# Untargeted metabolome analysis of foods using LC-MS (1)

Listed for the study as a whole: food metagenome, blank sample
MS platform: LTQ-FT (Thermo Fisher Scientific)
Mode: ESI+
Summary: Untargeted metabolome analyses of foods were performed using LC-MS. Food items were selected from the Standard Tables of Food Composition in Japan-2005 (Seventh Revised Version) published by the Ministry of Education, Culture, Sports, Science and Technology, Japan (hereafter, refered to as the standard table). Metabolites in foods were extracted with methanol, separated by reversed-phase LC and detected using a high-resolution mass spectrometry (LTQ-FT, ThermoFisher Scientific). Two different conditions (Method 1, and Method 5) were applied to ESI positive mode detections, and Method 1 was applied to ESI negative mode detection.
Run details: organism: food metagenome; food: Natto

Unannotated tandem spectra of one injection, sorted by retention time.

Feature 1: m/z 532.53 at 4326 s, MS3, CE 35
mz,intensity
255.2322,3
344.3928,3
374.4644,11
454.4559,12
472.5214,100

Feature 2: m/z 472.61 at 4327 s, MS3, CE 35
mz,intensity
255.4253,29
277.3868,30
283.3434,72
307.3022,25
316.3251,41
328.1496,51
344.4162,39
346.5319,75
444.4928,25
454.4472,100

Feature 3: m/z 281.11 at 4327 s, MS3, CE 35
mz,intensity
96.9476,7
118.9585,23
126.8029,12
137.1263,3
144.8906,11
202.8905,3
214.5326,5
232.8615,17
263.0930,100

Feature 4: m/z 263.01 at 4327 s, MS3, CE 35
mz,intensity
99.0646,10
119.0781,47
127.1482,18
166.6714,5
202.9688,7
233.1785,20
245.2019,100

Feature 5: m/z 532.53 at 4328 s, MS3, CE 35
mz,intensity
255.2353,4
316.3613,2
344.4019,3
374.4776,13
393.4245,2
454.5047,11
472.5566,100
473.5479,29

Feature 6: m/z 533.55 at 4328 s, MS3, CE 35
mz,intensity
255.2689,3
317.3145,3
374.4711,3
375.4734,11
455.4287,11
472.5464,12
473.6193,100

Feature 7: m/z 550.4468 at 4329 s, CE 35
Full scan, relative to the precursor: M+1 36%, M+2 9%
mz,intensity
454.4042,2
532.5201,100

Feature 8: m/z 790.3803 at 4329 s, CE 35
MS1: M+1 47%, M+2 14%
mz,intensity
332.3144,77
455.2203,63
528.1898,97
625.3993,55
648.3211,41
659.3382,46
715.4891,44
728.3198,100
772.9456,94
781.0444,74

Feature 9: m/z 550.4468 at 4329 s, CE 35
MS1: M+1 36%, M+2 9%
mz,intensity
454.5407,2
532.5569,100
533.5626,37

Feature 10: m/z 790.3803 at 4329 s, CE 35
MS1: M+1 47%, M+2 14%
mz,intensity
487.4691,23
577.5419,35
606.0833,41
626.3546,28
659.3826,29
660.2772,26
740.9905,27
770.0561,51
772.7826,100
773.7427,61

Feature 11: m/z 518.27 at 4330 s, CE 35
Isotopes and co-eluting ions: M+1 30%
mz,intensity
262.9224,3
267.0781,4
281.1573,6
369.2061,7
387.1381,100

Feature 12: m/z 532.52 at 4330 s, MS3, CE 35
mz,intensity
346.3699,3
374.4279,10
454.6007,11
472.5650,100

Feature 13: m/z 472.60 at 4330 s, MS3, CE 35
mz,intensity
215.3319,25
248.2979,19
255.3190,32
328.6203,35
344.3447,24
346.2990,64
374.4785,29
435.2763,18
454.3067,100
454.9834,23

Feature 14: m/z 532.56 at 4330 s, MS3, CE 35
mz,intensity
255.3091,4
344.4881,3
346.3969,2
374.3804,11
454.5594,10
472.5406,100
473.5453,27

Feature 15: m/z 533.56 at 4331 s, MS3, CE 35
mz,intensity
375.4835,6
455.6307,6
473.5076,100

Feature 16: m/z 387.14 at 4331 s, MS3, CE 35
mz,intensity
119.1450,6
127.0312,12
144.9080,12
223.2459,5
233.0850,9
245.1251,20
263.0511,77
265.1953,17
281.1431,100
369.0062,6

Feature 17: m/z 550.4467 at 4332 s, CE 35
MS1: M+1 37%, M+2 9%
mz,intensity
472.5118,4
473.4821,3
532.5710,100
533.5604,49

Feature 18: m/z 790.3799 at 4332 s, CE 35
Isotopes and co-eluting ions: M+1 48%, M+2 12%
mz,intensity
381.0842,50
505.9056,54
528.2026,100
601.6160,57
691.7141,97
707.0767,48
717.7905,75
725.6461,37
754.7509,59
772.3145,72

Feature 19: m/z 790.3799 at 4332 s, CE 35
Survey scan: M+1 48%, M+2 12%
mz,intensity
498.0998,35
546.4738,46
566.4075,31
675.1863,36
679.2237,28
707.8194,54
711.2098,42
737.4578,85
773.6078,100
779.8484,68

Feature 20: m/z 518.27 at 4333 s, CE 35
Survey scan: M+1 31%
mz,intensity
263.1376,2
267.0437,3
281.1302,5
369.2914,4
387.2798,100

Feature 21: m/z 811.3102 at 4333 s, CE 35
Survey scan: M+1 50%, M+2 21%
mz,intensity
599.6909,56
643.7364,34
695.3106,32
710.6301,42
764.3835,65
766.7007,57
770.1198,43
792.4655,89
793.4897,100
802.7454,42

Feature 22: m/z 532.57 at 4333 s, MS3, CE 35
mz,intensity
255.3075,5
344.3500,2
374.4037,12
393.4388,2
454.4963,11
472.5224,100
473.5273,29

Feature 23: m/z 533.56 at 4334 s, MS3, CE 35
mz,intensity
256.2636,3
345.4147,2
374.4265,4
375.4091,8
455.5086,11
472.8527,13
473.5140,100

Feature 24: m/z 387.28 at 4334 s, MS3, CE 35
mz,intensity
127.0131,34
136.9772,13
144.9075,12
202.9802,8
233.1560,16
245.0801,16
263.1440,82
265.1934,37
281.1337,100
369.2239,8

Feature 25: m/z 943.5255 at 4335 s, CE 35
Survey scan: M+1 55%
mz,intensity
572.6644,59
627.1552,62
723.3166,53
797.5308,86
810.8430,54
847.1100,71
908.0039,71
909.1652,100
925.1804,80
927.0917,66

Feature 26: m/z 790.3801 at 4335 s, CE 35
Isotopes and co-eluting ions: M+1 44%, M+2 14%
mz,intensity
528.0743,44
607.5584,60
660.5576,87
720.3163,64
741.8376,46
746.6871,62
772.5604,59
773.7186,85
779.7574,100
783.1613,62

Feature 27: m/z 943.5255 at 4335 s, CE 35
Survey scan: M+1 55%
mz,intensity
447.7131,64
730.3857,54
738.4238,56
817.2233,100
824.7715,80
839.9218,85
842.7500,71
900.3942,83
924.2485,47
924.8664,75

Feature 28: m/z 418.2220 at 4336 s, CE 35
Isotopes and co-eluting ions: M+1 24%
mz,intensity
262.9970,3
267.0150,3
281.0555,6
369.1650,6
387.1313,100
400.3520,3

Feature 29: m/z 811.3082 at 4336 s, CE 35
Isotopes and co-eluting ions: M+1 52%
mz,intensity
522.9630,31
646.4504,41
692.2003,58
712.5727,37
747.4263,42
770.9610,62
776.4595,33
782.5828,61
792.5828,100
796.6812,41

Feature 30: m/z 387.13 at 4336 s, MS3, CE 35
mz,intensity
127.0085,16
144.7676,15
202.4920,11
233.1091,39
244.8332,21
262.9449,52
265.1667,29
281.0470,100
283.1829,7
369.1531,8

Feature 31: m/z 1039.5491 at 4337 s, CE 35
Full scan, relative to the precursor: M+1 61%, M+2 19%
mz,intensity
596.3857,89
633.0875,43
656.6519,75
736.6500,40
848.0701,49
943.6165,37
978.7378,36
992.1392,41
1018.1333,100
1021.4696,59

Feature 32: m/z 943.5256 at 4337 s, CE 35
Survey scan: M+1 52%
mz,intensity
617.1619,24
700.5460,25
727.4053,38
764.1871,31
877.5076,23
880.3683,27
881.4973,27
914.0388,24
923.9480,41
925.0781,100

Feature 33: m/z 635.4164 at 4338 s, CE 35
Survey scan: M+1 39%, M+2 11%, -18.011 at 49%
mz,intensity
241.1044,11
423.3770,24
533.0247,17
569.5645,43
586.6545,11
596.9675,20
599.3297,22
603.5324,17
617.0921,100
617.9670,22

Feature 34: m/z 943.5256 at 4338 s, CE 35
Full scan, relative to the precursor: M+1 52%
mz,intensity
573.9779,100
598.6865,53
599.4201,67
797.6834,53
806.9481,51
824.3102,57
849.4774,85
862.3444,82
890.3425,87
926.6096,90

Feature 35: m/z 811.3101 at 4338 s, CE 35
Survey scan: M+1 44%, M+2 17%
mz,intensity
561.4791,23
580.2844,34
669.6989,25
691.1653,39
692.2777,27
727.1137,27
766.5223,76
786.2005,31
792.6623,100
793.7592,22

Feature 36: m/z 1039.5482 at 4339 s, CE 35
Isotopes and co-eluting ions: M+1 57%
mz,intensity
484.6558,66
581.4446,28
607.1989,23
735.2579,25
763.8339,67
895.2297,39
927.6760,25
958.1923,100
999.0846,65
1015.6843,58

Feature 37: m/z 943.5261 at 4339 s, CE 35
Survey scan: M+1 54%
mz,intensity
593.2262,53
599.1110,39
633.3176,39
727.6639,38
817.4903,58
870.8145,100
882.2972,69
906.9677,59
925.1088,38
925.8193,60

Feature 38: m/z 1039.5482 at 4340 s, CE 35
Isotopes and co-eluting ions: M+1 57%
mz,intensity
430.4861,100
630.3374,37
638.4989,46
709.3640,26
803.3325,42
911.8666,40
927.6188,37
959.8817,33
991.2948,57
996.8749,32

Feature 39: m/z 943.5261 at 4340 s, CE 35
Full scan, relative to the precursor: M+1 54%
mz,intensity
332.9508,50
558.4940,45
657.2655,60
667.3375,50
698.5233,79
708.3602,100
739.5058,90
815.0071,48
866.5955,47
926.5717,44

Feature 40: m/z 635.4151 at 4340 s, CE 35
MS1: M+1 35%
mz,intensity
340.8707,61
355.1146,49
487.4349,100
553.8699,42
562.4301,87
603.5262,87
608.1779,81
617.2601,93
617.8768,83
626.8859,74

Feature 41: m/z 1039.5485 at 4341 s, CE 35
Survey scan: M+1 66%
mz,intensity
378.2414,37
463.2309,37
896.0145,50
907.9758,42
915.1057,38
947.3326,38
980.5958,64
986.1873,75
1011.7341,100
1027.2465,45

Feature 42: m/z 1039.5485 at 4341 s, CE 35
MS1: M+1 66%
mz,intensity
699.1102,39
797.2795,55
870.4480,60
887.9930,37
910.6213,61
956.8320,52
975.0371,66
1012.5657,34
1022.0593,100
1028.9807,76

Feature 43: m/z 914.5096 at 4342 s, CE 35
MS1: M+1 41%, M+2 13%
mz,intensity
361.2443,33
828.2383,4
830.9379,5
842.8093,7
857.7711,9
862.7241,7
870.2986,5
883.6503,9
895.9915,12
896.5923,100

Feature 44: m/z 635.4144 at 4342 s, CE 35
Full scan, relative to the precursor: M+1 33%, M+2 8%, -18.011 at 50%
mz,intensity
373.3391,39
566.5670,53
574.3948,30
582.0196,32
590.5191,33
601.0865,46
603.2578,44
617.0269,100
621.6129,74
626.3813,64

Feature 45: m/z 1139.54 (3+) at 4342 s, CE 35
mz,intensity
1865.0924,9
1873.9836,19
1915.4363,9
1924.5941,12
1949.0413,10
1991.8107,36
1993.6742,38
1996.4720,7
1997.5165,58
1999.6755,100

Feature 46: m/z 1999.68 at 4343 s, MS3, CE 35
mz,intensity
1883.5132,11
1895.3735,20
1916.4146,7
1967.1106,44
1967.7534,19
1972.1055,33
1973.6375,30
1978.0535,100
1978.7554,21
1985.8611,12

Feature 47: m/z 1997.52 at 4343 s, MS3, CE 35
mz,intensity
1865.6558,38
1878.1125,11
1909.5906,51
1928.6362,30
1955.9614,14
1976.6812,12
1984.3599,32
1991.3164,100
1992.6895,20
1994.2703,67

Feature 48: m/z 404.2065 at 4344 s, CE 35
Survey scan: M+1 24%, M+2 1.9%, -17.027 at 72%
mz,intensity
239.0631,2
267.1661,3
333.2849,3
355.1956,8
368.2194,2
369.3282,4
387.1232,100
394.7176,4

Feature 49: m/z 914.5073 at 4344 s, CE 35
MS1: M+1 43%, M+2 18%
mz,intensity
361.2104,18
554.3590,9
670.4691,7
765.2812,6
853.8234,4
861.5075,5
878.4585,4
896.5095,100
899.1370,6
902.1276,5

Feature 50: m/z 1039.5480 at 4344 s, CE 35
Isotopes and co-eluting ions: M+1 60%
mz,intensity
543.5499,62
758.2729,50
817.4672,54
877.2568,100
880.8644,74
923.5905,50
927.4449,59
932.2432,76
935.7175,71
1023.0502,99

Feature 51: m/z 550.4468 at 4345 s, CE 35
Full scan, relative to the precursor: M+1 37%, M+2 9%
mz,intensity
387.0778,6
473.4705,5
533.5463,100
534.5332,31

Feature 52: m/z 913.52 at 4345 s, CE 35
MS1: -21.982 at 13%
mz,intensity
317.0956,65
617.4163,45
727.6461,83
781.0913,40
797.7647,51
800.9640,59
801.8491,45
868.6491,100
877.8056,62
895.7709,58

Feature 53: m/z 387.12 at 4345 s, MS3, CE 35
mz,intensity
118.9799,16
152.7802,16
233.1398,16
244.4114,8
265.0423,13
281.1418,26
303.1972,9
350.5099,11
368.3846,100

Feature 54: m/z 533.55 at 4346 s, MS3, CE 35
mz,intensity
255.2617,5
345.3190,2
374.4384,4
375.3682,9
455.5994,13
472.6744,9
473.5203,100
474.5414,19

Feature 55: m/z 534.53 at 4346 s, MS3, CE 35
mz,intensity
296.3758,3
347.4046,3
372.7827,3
374.3859,4
375.4438,4
376.3720,9
456.4978,13
473.0707,11
474.4451,100
475.5021,4

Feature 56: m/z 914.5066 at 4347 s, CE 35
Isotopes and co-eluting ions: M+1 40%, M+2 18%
mz,intensity
361.2372,18
651.5621,7
752.3344,6
765.4521,6
782.5591,7
841.6493,6
869.0349,10
872.9966,5
896.0038,24
896.6708,100

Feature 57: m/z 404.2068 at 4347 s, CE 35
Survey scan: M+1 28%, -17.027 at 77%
mz,intensity
287.0832,7
333.6913,7
337.3260,25
340.0510,7
355.2485,45
368.3087,14
376.1570,6
383.0094,9
385.6922,20
387.1712,100

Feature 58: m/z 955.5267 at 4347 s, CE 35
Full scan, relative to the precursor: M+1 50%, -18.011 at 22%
mz,intensity
716.0164,53
743.4008,72
824.2006,100
825.8237,34
838.9106,63
863.6274,49
881.5065,40
893.9044,44
933.7761,49
937.4156,71

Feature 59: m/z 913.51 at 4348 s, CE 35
mz,intensity
551.4730,70
563.0032,41
584.2734,46
703.0778,49
779.0454,86
780.6403,79
852.2293,94
869.7251,100
891.8167,80
895.6693,45

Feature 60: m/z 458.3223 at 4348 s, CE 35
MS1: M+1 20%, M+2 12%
mz,intensity
238.2370,4
301.3365,28
327.2083,55
412.2900,48
440.2520,100
448.9309,6

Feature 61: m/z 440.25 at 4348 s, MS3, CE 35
mz,intensity
238.1725,16
268.1721,20
269.0708,2
282.3418,2
286.2598,14
300.3038,2
394.4139,10
412.2309,100
422.3575,8

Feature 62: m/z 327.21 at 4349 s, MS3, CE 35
mz,intensity
128.9581,6
173.1232,24
186.9699,9
238.1644,100
255.0718,10
298.7613,2
299.3724,3
309.4822,5

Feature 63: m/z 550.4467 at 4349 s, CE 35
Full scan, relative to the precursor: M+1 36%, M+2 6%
mz,intensity
472.5770,5
532.5308,100
533.5507,3

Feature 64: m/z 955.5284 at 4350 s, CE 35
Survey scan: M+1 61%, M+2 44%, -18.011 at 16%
mz,intensity
413.9168,82
715.8623,58
718.4899,96
814.6469,54
848.5035,61
852.3367,100
879.5178,56
887.3202,56
932.1066,56
934.5141,70

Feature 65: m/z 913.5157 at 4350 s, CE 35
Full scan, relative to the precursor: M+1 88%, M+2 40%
mz,intensity
563.4441,37
717.2453,39
760.4025,38
766.4168,49
783.0052,63
850.9614,47
862.6823,97
868.5660,40
895.3809,100
897.6748,61

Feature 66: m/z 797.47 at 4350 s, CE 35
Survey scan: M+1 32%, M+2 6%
mz,intensity
391.3793,11
423.3733,25
441.3243,30
581.4166,32
599.3428,100
715.2886,15
715.9808,9
758.8867,15
759.9081,11
779.0098,11

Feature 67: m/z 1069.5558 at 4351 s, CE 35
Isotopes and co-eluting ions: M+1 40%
mz,intensity
592.8203,43
593.6162,41
685.9091,100
709.5748,60
710.4992,39
824.5244,47
825.5114,51
1019.1133,46
1033.5291,42
1040.7866,35

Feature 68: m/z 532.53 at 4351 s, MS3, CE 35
mz,intensity
255.3335,2
374.4025,14
454.5701,12
472.5235,100
473.5834,2

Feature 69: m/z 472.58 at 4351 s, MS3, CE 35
mz,intensity
161.3052,13
229.3954,15
255.3010,22
316.3052,52
328.4652,22
344.3660,19
346.4622,100
430.5986,18
444.8455,13
454.6443,42

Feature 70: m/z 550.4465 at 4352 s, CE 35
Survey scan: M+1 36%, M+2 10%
mz,intensity
454.4678,2
472.5656,5
532.5109,100

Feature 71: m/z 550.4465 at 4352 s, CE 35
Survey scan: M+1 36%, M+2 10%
mz,intensity
472.5105,4
532.5562,100
533.5551,35

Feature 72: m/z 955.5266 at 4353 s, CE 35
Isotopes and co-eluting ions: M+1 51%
mz,intensity
459.2537,43
508.1090,49
609.0554,51
630.5291,58
636.0276,51
770.8705,59
789.0189,52
894.6589,56
911.4275,100
936.9192,63

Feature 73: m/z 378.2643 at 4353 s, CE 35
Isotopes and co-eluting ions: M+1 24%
mz,intensity
120.0476,16
161.0696,13
174.8632,14
213.0642,11
241.1836,49
246.9241,12
259.2416,100
277.3332,10
360.3918,69
366.8084,10

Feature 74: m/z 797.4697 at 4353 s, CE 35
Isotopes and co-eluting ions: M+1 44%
mz,intensity
423.4177,49
441.3160,72
599.3666,100
684.0690,38
707.0939,18
735.4460,19
770.3555,22
778.6221,28
779.5759,50
785.5868,27

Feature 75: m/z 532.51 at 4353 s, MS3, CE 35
mz,intensity
255.2084,3
344.3817,2
346.4458,2
374.3635,16
454.3698,12
472.5320,100
473.4011,3

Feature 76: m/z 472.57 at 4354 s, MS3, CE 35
mz,intensity
144.8458,41
149.1587,65
175.1122,50
254.1672,59
255.3465,100
328.4341,79
344.5334,37
346.3641,74
374.2443,78
454.4684,50

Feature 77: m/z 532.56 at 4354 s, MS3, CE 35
mz,intensity
255.2673,4
344.3958,2
374.4607,12
454.5688,12
472.5536,100
473.6042,30

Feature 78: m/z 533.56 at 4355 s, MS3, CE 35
mz,intensity
256.2379,2
375.4859,7
455.6669,9
472.5971,5
473.5237,100
515.6969,3

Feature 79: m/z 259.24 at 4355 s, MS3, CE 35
mz,intensity
131.0637,10
147.0850,24
161.0849,32
170.9557,15
175.0646,31
189.1040,11
199.1438,11
213.2123,8
231.2713,16
241.1771,100

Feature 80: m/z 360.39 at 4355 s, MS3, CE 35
mz,intensity
131.1591,11
149.3456,14
155.9417,13
172.9730,9
199.0548,10
241.2265,100
259.3228,24
314.3080,19
316.2728,24
332.3756,20

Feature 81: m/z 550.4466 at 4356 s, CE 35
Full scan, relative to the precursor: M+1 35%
mz,intensity
532.5321,100
533.4803,5

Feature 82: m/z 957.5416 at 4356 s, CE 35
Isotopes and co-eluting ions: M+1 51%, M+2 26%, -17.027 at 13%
mz,intensity
597.4216,70
644.6140,33
825.6414,34
828.4752,46
863.0088,48
869.9104,33
897.6825,78
927.3099,35
935.9888,36
939.7227,100

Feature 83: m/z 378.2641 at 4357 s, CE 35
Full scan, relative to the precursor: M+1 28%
mz,intensity
119.9240,14
161.0144,14
175.1254,11
231.1790,7
241.1734,31
259.2993,100
277.2805,5
332.2714,5
342.2720,6
360.2889,67

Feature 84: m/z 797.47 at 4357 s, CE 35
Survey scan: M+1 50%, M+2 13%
mz,intensity
405.4941,24
410.1323,18
423.2845,37
441.4143,59
563.7105,16
581.3406,70
599.1514,100
599.7633,36
617.3533,34
779.1406,30

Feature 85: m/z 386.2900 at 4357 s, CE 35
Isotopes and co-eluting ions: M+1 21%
mz,intensity
274.1589,3
322.1683,2
340.1812,2
350.1985,33
368.2253,100

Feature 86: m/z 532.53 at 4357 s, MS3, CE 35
mz,intensity
227.0903,3
255.2900,5
283.2985,3
316.2566,2
374.4938,9
393.3475,5
454.5291,11
472.5184,100
473.4156,5
514.5861,2

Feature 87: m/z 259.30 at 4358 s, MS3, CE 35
mz,intensity
133.0412,7
147.1012,16
159.0177,13
161.1916,22
173.0634,11
175.0318,23
185.2394,6
199.1387,5
231.2836,22
241.2970,100

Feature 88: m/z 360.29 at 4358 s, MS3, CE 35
mz,intensity
145.3144,17
212.1601,41
241.2005,100
257.3963,33
259.2393,66
299.2310,28
314.3716,29
316.3395,86
318.7900,29
342.3694,73

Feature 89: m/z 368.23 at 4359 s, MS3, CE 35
mz,intensity
214.1290,3
261.2383,3
279.2786,8
297.1918,6
322.3087,36
350.2570,100

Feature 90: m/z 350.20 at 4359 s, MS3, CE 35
mz,intensity
156.0751,5
177.1039,7
242.2147,7
243.1154,30
254.1301,5
261.3849,32
268.1754,6
322.2692,100
332.5875,4
341.2852,6

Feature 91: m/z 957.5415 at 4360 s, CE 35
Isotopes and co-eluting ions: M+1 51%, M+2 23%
mz,intensity
474.3956,54
695.0156,90
697.2329,75
791.9785,55
801.1181,60
819.1320,80
883.4252,55
913.4588,100
928.7123,65
939.8876,95

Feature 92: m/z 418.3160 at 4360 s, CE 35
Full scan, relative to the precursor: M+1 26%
mz,intensity
364.3328,5
382.3313,45
400.2531,100

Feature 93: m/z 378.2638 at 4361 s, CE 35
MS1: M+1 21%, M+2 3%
mz,intensity
119.9412,14
161.0854,10
175.0977,10
231.2402,8
241.2491,32
259.2309,100
277.3139,8
332.2778,6
342.3115,7
360.3188,52

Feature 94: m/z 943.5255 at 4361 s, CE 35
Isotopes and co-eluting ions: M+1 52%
mz,intensity
736.3128,81
752.8641,73
806.6148,98
807.9167,89
831.4939,62
880.6607,64
881.3586,50
892.7185,94
895.0828,100
926.3052,82

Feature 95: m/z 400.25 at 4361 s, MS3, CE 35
mz,intensity
364.3352,10
382.3779,100

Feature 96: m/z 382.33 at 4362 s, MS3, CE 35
mz,intensity
120.0408,7
203.8118,2
245.2787,13
263.2179,22
281.0546,5
298.4288,3
311.9189,2
336.3955,64
354.2784,14
364.3008,100

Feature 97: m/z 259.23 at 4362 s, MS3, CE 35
mz,intensity
147.0701,30
159.2158,15
161.0862,47
163.1673,16
175.0473,42
185.1144,14
187.1909,8
199.1952,11
231.2631,16
241.1790,100

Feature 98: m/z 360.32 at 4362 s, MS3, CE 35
mz,intensity
159.1606,15
215.2020,16
226.0529,15
241.1666,100
250.3402,19
259.3468,32
314.2896,88
316.5253,62
332.2738,48
342.3665,32

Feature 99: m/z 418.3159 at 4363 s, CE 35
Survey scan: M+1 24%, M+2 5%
mz,intensity
364.3810,7
382.3032,52
400.3523,100

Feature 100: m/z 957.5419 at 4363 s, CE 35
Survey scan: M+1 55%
mz,intensity
412.7509,41
440.8524,32
753.4236,33
763.9844,84
778.4890,55
832.3391,42
841.8751,100
875.8016,47
938.4439,35
939.3792,74
